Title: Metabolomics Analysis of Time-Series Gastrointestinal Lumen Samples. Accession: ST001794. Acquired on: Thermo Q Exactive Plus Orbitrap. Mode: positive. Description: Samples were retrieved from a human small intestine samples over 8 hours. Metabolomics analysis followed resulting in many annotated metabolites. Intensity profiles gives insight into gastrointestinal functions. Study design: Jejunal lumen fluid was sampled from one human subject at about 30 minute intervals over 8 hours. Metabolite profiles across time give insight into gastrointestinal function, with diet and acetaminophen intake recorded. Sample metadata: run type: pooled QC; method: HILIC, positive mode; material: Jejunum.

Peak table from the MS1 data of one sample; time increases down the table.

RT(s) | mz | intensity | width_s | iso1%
520 | 74.109 | 2.4e5 | 5 | -
520 | 174.104 | 2.4e5 | 4 | -
520 | 228.106 | 2.3e5 | 4 | -
521 | 104.107 | 6.0e5 | 2 | -
521 | 149.027 | 2.3e5 | 3 | -
521 | 622.210 | 2.3e6 | 5 | 21
521 | 135.081 | 6.3e5 | 2 | -
521 | 173.092 | 4.8e5 | 5 | -
522 | 501.233 | 9.4e5 | 4 | 27
522 | 523.214 | 8.2e5 | 4 | -
522 | 156.150 | 3.7e5 | 5 | -
522 | 154.134 | 2.9e5 | 4 | -
522 | 162.076 | 2.6e5 | 4 | -
522 | 104.107 | 2.4e6 | 3 | 7
522 | 232.130 | 4.2e5 | 3 | -
522 | 284.107 | 2.9e5 | 3 | -
522 | 221.019 | 2.9e5 | 4 | -
522 | 98.984 | 2.3e5 | 2 | -
522 | 448.144 | 2.2e5 | 4 | -
523 | 64.526 | 2.4e6 | 3 | -
523 | 64.527 | 1.5e6 | 3 | -
523 | 296.067 | 7.5e5 | 4 | -
523 | 89.076 | 6.9e5 | 2 | -
523 | 214.030 | 6.1e5 | 6 | -
523 | 125.000 | 6.0e5 | 3 | -
523 | 184.074 | 4.4e5 | 3 | -
523 | 214.144 | 4.3e5 | 7 | -
523 | 316.164 | 4.2e5 | 3 | -
523 | 214.109 | 3.2e5 | 7 | -
523 | 148.074 | 3.0e5 | 4 | -
523 | 151.102 | 1.2e6 | 4 | -
523 | 101.071 | 4.5e5 | 4 | -
523 | 320.160 | 3.3e5 | 3 | -
523 | 315.128 | 3.0e5 | 3 | -
524 | 134.075 | 9.3e5 | 4 | -
524 | 214.034 | 6.3e5 | 6 | -
524 | 88.070 | 5.6e5 | 4 | -
524 | 545.294 | 2.7e5 | 3 | -
524 | 567.276 | 2.6e5 | 4 | -
524 | 185.033 | 2.2e5 | 2 | -
524 | 214.150 | 4.2e5 | 7 | -
524 | 263.107 | 3.7e5 | 6 | -
524 | 591.352 | 3.2e5 | 3 | -
524 | 74.085 | 2.8e5 | 15 | -
524 | 87.063 | 2.4e5 | 3 | -
524 | 229.119 | 2.4e5 | 6 | -
525 | 174.090 | 2.0e6 | 4 | 5
525 | 100.112 | 6.8e5 | 32 | -
525 | 204.099 | 4.6e5 | 3 | -
525 | 511.176 | 3.1e5 | 5 | 16
525 | 274.140 | 2.6e5 | 3 | -
525 | 151.048 | 2.5e5 | 5 | -
525 | 114.092 | 8.2e5 | 42 | -
525 | 359.193 | 4.6e5 | 3 | -
525 | 185.165 | 2.3e5 | 17 | -
526 | 224.114 | 2.9e5 | 5 | -
526 | 191.041 | 2.9e5 | 4 | -
526 | 296.125 | 6.2e5 | 3 | -
526 | 381.175 | 5.9e5 | 4 | -
526 | 318.107 | 2.7e5 | 3 | -
526 | 337.111 | 3.8e5 | 5 | -
526 | 342.157 | 2.8e5 | 3 | -
526 | 439.183 | 2.4e5 | 3 | -
527 | 266.124 | 2.3e6 | 6 | 13
527 | 118.086 | 2.1e6 | 6 | -
527 | 227.103 | 1.9e6 | 6 | -
527 | 77.039 | 1.6e6 | 16 | -
527 | 266.112 | 1.2e6 | 6 | 10
527 | 468.207 | 3.1e5 | 3 | -
527 | 88.039 | 2.9e5 | 4 | -
527 | 225.085 | 2.9e5 | 6 | -
527 | 461.165 | 2.3e5 | 3 | -
527 | 252.096 | 1.8e6 | 4 | 10
527 | 230.114 | 1.5e6 | 5 | -
527 | 60.045 | 7.2e5 | 37 | -
527 | 245.114 | 6.0e5 | 5 | -
527 | 63.064 | 5.4e5 | 3 | -
527 | 214.150 | 5.1e5 | 4 | -
527 | 261.059 | 4.2e5 | 2 | -
527 | 264.120 | 3.0e5 | 2 | -
527 | 335.095 | 2.7e5 | 2 | -
527 | 260.152 | 2.2e5 | 11 | -
528 | 118.065 | 2.6e6 | 9 | -
528 | 385.257 | 7.9e5 | 8 | 18
528 | 96.081 | 4.1e5 | 94 | -
528 | 448.167 | 3.8e5 | 4 | -
528 | 234.109 | 3.3e5 | 3 | -
528 | 91.058 | 2.7e5 | 4 | -
528 | 331.162 | 2.5e5 | 2 | -
528 | 594.213 | 2.3e5 | 4 | -
528 | 191.103 | 1.1e6 | 3 | -
528 | 357.250 | 6.4e5 | 3 | -
528 | 306.167 | 3.4e5 | 3 | -
528 | 213.085 | 2.4e5 | 3 | -
528 | 258.146 | 2.2e5 | 3 | -
529 | 322.188 | 1.1e6 | 3 | 13
529 | 451.186 | 5.0e5 | 4 | 10
529 | 334.144 | 2.8e5 | 3 | -
529 | 375.188 | 2.4e5 | 6 | -
529 | 397.170 | 5.0e5 | 3 | -
